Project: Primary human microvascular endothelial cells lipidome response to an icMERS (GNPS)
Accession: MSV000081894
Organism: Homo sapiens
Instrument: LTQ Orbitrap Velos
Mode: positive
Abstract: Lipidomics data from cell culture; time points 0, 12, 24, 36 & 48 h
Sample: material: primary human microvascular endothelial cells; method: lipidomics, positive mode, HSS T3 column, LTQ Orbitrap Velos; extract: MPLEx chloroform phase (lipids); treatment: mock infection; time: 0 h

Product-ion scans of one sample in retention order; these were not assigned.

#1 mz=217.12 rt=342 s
129.1509 <495>
135.1765 <608>
147.1227 <475>
149.1751 <1764>
152.1297 <488>
155.1804 <1485>
157.1615 <546>
159.1740 <1824>
161.1335 <1748>
170.0862 <673>
172.0488 <427>
173.1035 <3266>
175.1186 <3215>
176.0268 <546>
187.2177 <402>
189.1447 <5766>
199.1651 <9999>
200.1170 <4401>

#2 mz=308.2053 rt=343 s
123.1040 <345>
170.1079 <248>
207.1062 <9999>
208.2089 <313>
220.2558 <246>
224.1359 <4272>
225.1821 <1299>
234.1525 <405>
248.1922 <376>
250.1456 <627>
251.2411 <302>
262.2770 <380>
272.2042 <250>
273.1880 <846>
276.1969 <527>
280.2784 <280>
290.1728 <4985>
291.2029 <4043>

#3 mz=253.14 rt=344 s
113.0354 <431>
123.0693 <931>
137.0999 <270>
140.1151 <308>
151.0480 <444>
165.0980 <253>
175.1013 <565>
177.1147 <262>
179.0887 <364>
183.0627 <3100>
189.2160 <247>
193.1202 <643>
195.1120 <1367>
207.1212 <662>
211.1053 <393>
217.1499 <1149>
221.1225 <1220>
235.1083 <9999>

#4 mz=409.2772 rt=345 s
123.0772 <654>
221.1109 <428>
277.1055 <639>
292.2861 <604>
293.2405 <2269>
307.2622 <485>
309.2836 <840>
333.2850 <499>
335.2886 <533>
349.1492 <1167>
351.2888 <760>
363.3138 <489>
364.2450 <635>
373.2849 <489>
374.2306 <474>
377.2094 <459>
391.2524 <4289>
392.2337 <9999>

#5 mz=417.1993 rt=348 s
181.1246 <1164>
211.1729 <988>
213.1718 <1260>
227.2086 <1008>
255.1582 <1236>
315.1356 <1738>
329.1812 <5683>
347.1262 <1059>
357.3478 <1968>
359.3712 <1141>
371.2664 <1728>
372.3530 <1916>
382.2534 <1037>
385.3301 <1805>
387.1577 <3410>
399.2910 <9999>
400.3283 <3061>
408.8566 <1268>

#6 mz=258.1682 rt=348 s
102.0908 <277>
111.0798 <5790>
113.0590 <9999>
121.1001 <248>
176.1006 <1581>
177.1263 <767>
195.1370 <2315>
205.1212 <1434>
221.1498 <217>
223.1320 <8442>
240.1940 <245>
240.2302 <248>
241.1424 <5507>

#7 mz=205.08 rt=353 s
107.1062 <489>
109.0931 <1225>
119.1480 <577>
123.0696 <506>
129.1688 <816>
131.0701 <301>
135.0918 <2478>
137.1387 <1124>
141.1195 <2064>
147.1311 <2171>
149.0799 <5893>
163.1537 <4604>
173.1561 <326>
177.1878 <4052>
187.1569 <9999>
188.2341 <753>

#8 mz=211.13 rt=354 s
95.0912 <330>
97.1120 <483>
109.1096 <1000>
113.0458 <245>
127.0915 <839>
137.0873 <925>
141.0791 <801>
147.0999 <2248>
149.1567 <263>
151.1137 <1128>
153.1932 <531>
155.1630 <586>
165.1741 <4409>
169.2186 <727>
175.1317 <1409>
193.1209 <9999>
194.1165 <629>

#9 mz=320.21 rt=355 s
97.0229 <550>
99.0177 <798>
115.1316 <532>
123.0948 <559>
125.1129 <488>
127.0983 <426>
157.1536 <696>
195.1197 <1227>
224.0752 <489>
227.1616 <773>
237.1354 <471>
245.1172 <560>
267.1736 <375>
274.1534 <539>
285.2542 <680>
302.2265 <3318>
303.1346 <4570>
320.2107 <9999>

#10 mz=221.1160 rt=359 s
99.0434 <2619>
137.0591 <428>
139.0720 <251>
147.0797 <113>
149.0591 <417>
151.0722 <270>
151.1110 <126>
161.0957 <186>
163.1110 <207>
165.0538 <2383>
175.0748 <135>
175.1111 <396>
179.1058 <1361>
193.0851 <447>
193.1215 <854>
203.1058 <984>
203.1418 <151>
221.1164 <9999>

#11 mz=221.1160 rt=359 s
99.0468 <9999>
121.1435 <229>
137.1552 <215>
149.1470 <631>
151.1618 <279>
161.2110 <489>
163.0636 <971>
165.0620 <6479>
175.2028 <511>
177.1947 <246>
179.1401 <1032>
193.1313 <944>
203.1364 <6327>

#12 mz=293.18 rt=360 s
101.0674 <3784>
123.0778 <1065>
147.1538 <419>
149.1398 <573>
175.1165 <428>
193.1656 <730>
209.1781 <5118>
210.1929 <1963>
217.2154 <612>
233.0825 <1065>
235.1146 <1800>
237.2346 <693>
239.2187 <1054>
247.2096 <713>
251.2460 <446>
257.2041 <1698>
275.1714 <9999>
276.1706 <542>

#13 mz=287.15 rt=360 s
149.1297 <753>
165.1694 <858>
169.1073 <665>
170.0570 <850>
189.1938 <566>
203.1493 <1182>
213.1501 <570>
217.1320 <587>
227.0640 <1571>
229.1473 <1208>
231.1263 <1726>
241.1631 <1268>
245.2378 <835>
251.2029 <1056>
252.2618 <1348>
259.1400 <1136>
269.1111 <9999>
270.1989 <4863>

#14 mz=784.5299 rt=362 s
199.1977 <944>
393.3628 <2531>
408.6700 <1007>
409.3010 <9999>
415.2115 <612>
577.6003 <836>
599.5038 <2629>
721.6053 <643>
731.9526 <767>
748.7389 <1024>
749.5912 <1091>
752.7156 <1114>
753.9459 <1157>
755.0751 <4909>
758.2600 <1215>
766.4152 <2163>
767.4807 <4868>
768.1121 <1100>

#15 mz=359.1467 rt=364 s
91.0536 <9999>
105.0329 <782>
302.1851 <3974>
303.1884 <2341>

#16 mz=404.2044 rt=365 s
251.2223 <381>
253.1354 <489>
267.1368 <275>
341.1862 <1406>
359.1636 <9999>
369.3209 <418>
376.3952 <396>
386.3631 <1138>
387.2108 <5297>

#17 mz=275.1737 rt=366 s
135.0915 <400>
149.1704 <1550>
153.1093 <2024>
169.1112 <774>
177.1830 <500>
191.1594 <411>
205.2150 <398>
215.0803 <1697>
217.1075 <1032>
218.2076 <471>
219.1018 <9999>
229.1812 <1445>
231.2134 <479>
233.2289 <1280>
239.2471 <573>
247.1317 <1409>
257.1842 <7717>
258.1481 <1348>

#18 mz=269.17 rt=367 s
109.1196 <649>
123.0975 <2088>
127.1098 <436>
138.1500 <564>
181.1840 <325>
191.1439 <360>
193.0801 <288>
195.1436 <1061>
205.2316 <270>
209.1695 <1255>
211.1589 <520>
223.1784 <1033>
227.2637 <549>
233.2247 <2285>
237.1656 <644>
251.2187 <9999>
252.1332 <413>
254.2945 <446>

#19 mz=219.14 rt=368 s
97.1252 <294>
105.1181 <261>
107.1087 <501>
109.0771 <283>
119.1051 <290>
123.1325 <673>
133.1117 <251>
135.0965 <1374>
137.1592 <353>
159.1322 <856>
161.1690 <1870>
163.1706 <1212>
165.1047 <289>
173.1392 <1980>
177.1405 <1975>
191.1358 <2705>
201.1534 <9999>
202.1833 <272>

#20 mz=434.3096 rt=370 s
122.9954 <1011>
157.0304 <731>
167.1489 <624>
185.1507 <546>
332.3866 <607>
333.2644 <452>
343.1873 <749>
346.2123 <454>
353.2767 <781>
371.2606 <1060>
374.3026 <703>
376.2465 <9999>
376.8748 <973>
389.2321 <4201>
390.2349 <497>
399.2352 <1402>
416.4364 <3881>
417.3289 <1922>

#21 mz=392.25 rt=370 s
207.1119 <244>
308.1953 <9999>
374.2419 <4970>
392.2524 <4917>

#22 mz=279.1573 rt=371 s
149.0069 <1974>
203.1697 <287>
205.0443 <9999>
219.2083 <203>
221.1278 <365>
233.1097 <271>
243.2279 <334>
261.1607 <1885>

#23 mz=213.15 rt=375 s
153.1498 <659>
155.0965 <297>
157.1302 <272>
167.1114 <1809>
177.1367 <1019>
185.0972 <2153>
195.1732 <9999>
196.1925 <339>

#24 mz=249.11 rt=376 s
99.0434 <614>
121.0279 <498>
127.0748 <1352>
135.0799 <879>
149.0592 <9999>
175.0748 <1782>
175.1109 <1310>
179.1061 <536>
189.0903 <1704>
191.1059 <517>
203.1059 <1910>
203.1421 <562>
221.1164 <1830>
221.1501 <1089>
231.1007 <898>
231.1369 <1268>
231.1734 <684>
249.1114 <3640>

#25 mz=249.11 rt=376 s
99.0813 <839>
123.0940 <560>
127.0235 <3552>
135.0812 <400>
137.0882 <289>
149.0700 <6879>
161.1513 <345>
175.0712 <1698>
179.0537 <663>
187.0971 <292>
189.0825 <2126>
191.1144 <821>
193.0641 <778>
203.1279 <2379>
207.1969 <613>
213.1361 <301>
221.0985 <3105>
231.1085 <9999>

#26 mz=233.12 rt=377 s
123.0988 <232>
135.1195 <682>
149.1331 <875>
163.1727 <397>
173.2207 <331>
175.1823 <673>
177.1781 <569>
187.1466 <9999>
189.1742 <713>
191.1801 <1022>
205.1541 <2324>
215.1341 <6777>

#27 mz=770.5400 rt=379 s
393.2890 <3454>
394.2593 <5273>
395.3242 <8398>
398.4268 <1160>
629.5146 <1965>
699.7079 <1321>
709.4613 <1224>
711.5165 <1008>
717.5192 <1772>
725.3128 <1216>
726.4084 <1237>
735.4756 <2646>
739.5130 <2005>
740.4503 <4233>
741.3773 <5317>
752.3146 <3249>
753.5173 <9999>
761.9717 <4038>

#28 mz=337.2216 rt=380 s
123.1518 <408>
151.1471 <412>
179.1621 <437>
191.2458 <365>
209.1458 <745>
221.2571 <352>
249.2640 <544>
253.2503 <476>
263.2150 <618>
267.1538 <720>
277.2309 <1028>
279.1862 <1014>
291.2303 <937>
292.2112 <2048>
301.2269 <1384>
309.2296 <459>
319.2140 <9999>
320.1822 <8456>

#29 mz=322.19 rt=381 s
136.1025 <796>
150.1166 <597>
160.1315 <9999>
196.2085 <583>
197.1695 <307>
220.1108 <337>
221.1835 <260>
224.0944 <2341>
225.2294 <2076>
238.1929 <268>
251.2752 <386>
263.1902 <251>
266.2133 <279>
277.2437 <3692>
290.2755 <238>
303.3512 <508>
304.2386 <2268>
305.2081 <1252>

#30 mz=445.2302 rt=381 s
123.0933 <1892>
195.1935 <2717>
197.1223 <2021>
239.1769 <4206>
253.2108 <3200>
255.0826 <8910>
269.2182 <3564>
313.2105 <4428>
327.2551 <3022>
329.2537 <8232>
371.2623 <6650>
385.2894 <4409>
387.3868 <3195>
413.2633 <2558>
415.3382 <4087>
427.2699 <9999>
428.3032 <5639>
429.1164 <8661>
